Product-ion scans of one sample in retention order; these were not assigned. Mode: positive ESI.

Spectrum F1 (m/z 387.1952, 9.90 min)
**++++ (over 70%)** 387.1987
**++ (10 to 30%)** 385.2895	385.2619	341.1853
**+ (up to 10%)** 371.2229	293.2119	285.1617	283.1468	216.9135	170.9616

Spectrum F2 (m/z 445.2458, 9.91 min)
**++++ (over 70%)** 445.2426
**++ (10 to 30%)** 443.3008	399.2336
**+ (up to 10%)** 443.1908	404.9700	371.2290	357.2004	145.0846	87.0526

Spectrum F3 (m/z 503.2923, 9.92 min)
**++++ (over 70%)** 501.2959	457.2739
**+++ (30 to 70%)** 501.3678	501.3408	399.2361	388.1237	309.1302	238.1157	162.0429	160.1189

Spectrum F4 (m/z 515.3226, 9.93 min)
**++++ (over 70%)** 512.4989	469.3127
**+++ (30 to 70%)** 513.3624	512.3886	471.4460	283.0642	273.1742	198.0948	172.1386	89.0619

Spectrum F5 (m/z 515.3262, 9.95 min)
**++++ (over 70%)** 513.3681	469.3068	168.9177
**+++ (30 to 70%)** 513.4119	512.4991	512.3757	477.8205	470.3391	279.2903	178.8858

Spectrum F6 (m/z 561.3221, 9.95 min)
**++++ (over 70%)** 561.3271
**+++ (30 to 70%)** 559.5174	559.3807
**+ (up to 10%)** 558.4419	480.3370	479.3300	310.2430	282.2847	281.2934	227.9682

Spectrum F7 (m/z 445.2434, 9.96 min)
**++++ (over 70%)** 445.2397
**++ (10 to 30%)** 443.3277	443.3036
**+ (up to 10%)** 443.3881	443.1272	399.2340	342.2306	274.1011	229.1224	135.0844

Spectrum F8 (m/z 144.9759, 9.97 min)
**++++ (over 70%)** 121.9662
**+++ (30 to 70%)** 131.9600
**+ (up to 10%)** 122.9569	97.0824

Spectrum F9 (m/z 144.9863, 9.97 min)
**++++ (over 70%)** 121.9658
**+++ (30 to 70%)** 144.9824	131.9600
**+ (up to 10%)** 133.9606	132.9606	118.0986

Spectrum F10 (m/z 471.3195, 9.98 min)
**++++ (over 70%)** 469.3739	468.9681	468.5391	468.3520	432.9677	401.0020	81.0662
**+++ (30 to 70%)** 469.2480	467.5587	410.1949

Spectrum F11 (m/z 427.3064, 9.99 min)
**++++ (over 70%)** 427.3029
**++ (10 to 30%)** 424.4759	90.9765
**+ (up to 10%)** 425.4433	311.2897	250.0119	190.9681	185.8912	103.0393	95.0171

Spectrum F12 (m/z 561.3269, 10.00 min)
**++++ (over 70%)** 561.3257
**+++ (30 to 70%)** 559.3790
**++ (10 to 30%)** 124.0842
**+ (up to 10%)** 559.5272	511.8706	393.1392	310.3129	258.1556	206.8978	183.0639

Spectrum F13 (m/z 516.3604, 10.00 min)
**++++ (over 70%)** 516.3558
**++ (10 to 30%)** 513.5425	479.3252	157.1280	137.0075
**+ (up to 10%)** 500.3645	434.0185	373.0269	257.2708	98.9837

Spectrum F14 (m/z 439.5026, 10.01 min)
**++++ (over 70%)** 439.5016	437.2353	98.9833
**++ (10 to 30%)** 437.1880	317.0064	271.3177	227.1927	203.1263	140.9850	87.0426

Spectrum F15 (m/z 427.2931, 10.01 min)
**++++ (over 70%)** 90.9785
**++ (10 to 30%)** 425.4531	424.4559	423.5067	386.9673	368.1989	319.1996	167.1038	165.0948	85.0278

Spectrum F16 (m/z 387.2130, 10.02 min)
**++++ (over 70%)** 385.2577
**+++ (30 to 70%)** 385.3018	340.3468	294.0400
**++ (10 to 30%)** 341.1901	305.2049	283.1484

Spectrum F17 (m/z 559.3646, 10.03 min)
**++++ (over 70%)** 556.4076	515.3158	372.2558
**+++ (30 to 70%)** 556.3594	479.3354	388.2148	205.1486	124.0840	87.0443	85.1017

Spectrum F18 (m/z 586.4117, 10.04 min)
**++++ (over 70%)** 586.4053
**+++ (30 to 70%)** 583.4213	544.0049	294.2787	258.1648	252.9105	244.1670	229.0447	101.0933	80.9506

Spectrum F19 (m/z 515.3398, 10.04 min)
**++++ (over 70%)** 283.2671
**+++ (30 to 70%)** 513.3522	512.5066	512.3796	512.0175	469.3177	328.9808	159.1161	156.9512	107.9670

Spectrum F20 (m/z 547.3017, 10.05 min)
**++++ (over 70%)** 479.3233
**+++ (30 to 70%)** 480.3260
**++ (10 to 30%)** 547.3031	545.3810	545.3338	529.3672
**+ (up to 10%)** 498.3778	312.3001	304.8900	107.9498

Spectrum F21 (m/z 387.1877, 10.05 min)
**++++ (over 70%)** 385.2494
**+++ (30 to 70%)** 285.1630
**++ (10 to 30%)** 385.3013	341.2226	341.1810	341.1325	317.2007	300.2149	284.1511	254.1242

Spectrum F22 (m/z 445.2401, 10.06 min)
**++++ (over 70%)** 445.2408
**++ (10 to 30%)** 443.3341
**+ (up to 10%)** 399.2382	399.2017	381.1778	379.0120	341.1997	287.0635	216.9210	175.0237

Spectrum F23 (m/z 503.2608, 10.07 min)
**++++ (over 70%)** 501.3369	457.2766
**+++ (30 to 70%)** 501.3814	455.2856	335.1227
**++ (10 to 30%)** 500.9427	458.2844	394.4220	368.9885	98.9846

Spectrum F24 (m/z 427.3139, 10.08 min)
**++++ (over 70%)** 383.2848	324.3416	190.9649	179.1077	163.0197
**+++ (30 to 70%)** 425.3351	425.2536	425.0089	190.9004	90.9772

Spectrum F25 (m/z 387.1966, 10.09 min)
**++++ (over 70%)** 387.2009
**+ (up to 10%)** 385.2845	385.2543	381.7999	346.9728	237.9814	218.9216	178.1082	89.0610	80.9464

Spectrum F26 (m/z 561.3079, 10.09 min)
**++++ (over 70%)** 559.3809
**++ (10 to 30%)** 559.5097	559.3071
**+ (up to 10%)** 559.2648	515.3105	457.1616	341.8639	310.3029	257.1108	160.1064

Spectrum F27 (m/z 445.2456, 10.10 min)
**++++ (over 70%)** 445.2394
**+++ (30 to 70%)** 443.3332	443.2914
**++ (10 to 30%)** 399.2263
**+ (up to 10%)** 442.5102	402.2426	400.2248	372.2466	341.1693	277.0706

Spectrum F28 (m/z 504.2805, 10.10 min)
**++++ (over 70%)** 504.2838	457.2715
**+++ (30 to 70%)** 501.3705	438.2059	156.1071
**++ (10 to 30%)** 502.2816	486.1492	400.2457	399.2293	132.9863

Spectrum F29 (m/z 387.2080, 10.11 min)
**++++ (over 70%)** 385.2584
**++ (10 to 30%)** 385.2198	341.1933	304.9546	285.0361	262.9176	250.9496	242.0452	216.9162	82.9440

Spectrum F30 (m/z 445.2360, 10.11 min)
**++++ (over 70%)** 445.2418
**++ (10 to 30%)** 443.3394	443.3006
**+ (up to 10%)** 443.2711	399.2315	341.2358	317.2137	267.1956	205.1915	137.0971

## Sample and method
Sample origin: Homo sapiens
Mass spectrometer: maXis impact HD
This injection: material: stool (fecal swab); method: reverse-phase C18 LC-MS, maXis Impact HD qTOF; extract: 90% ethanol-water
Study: American Gut Phase 1 - Metabolomics
MassIVE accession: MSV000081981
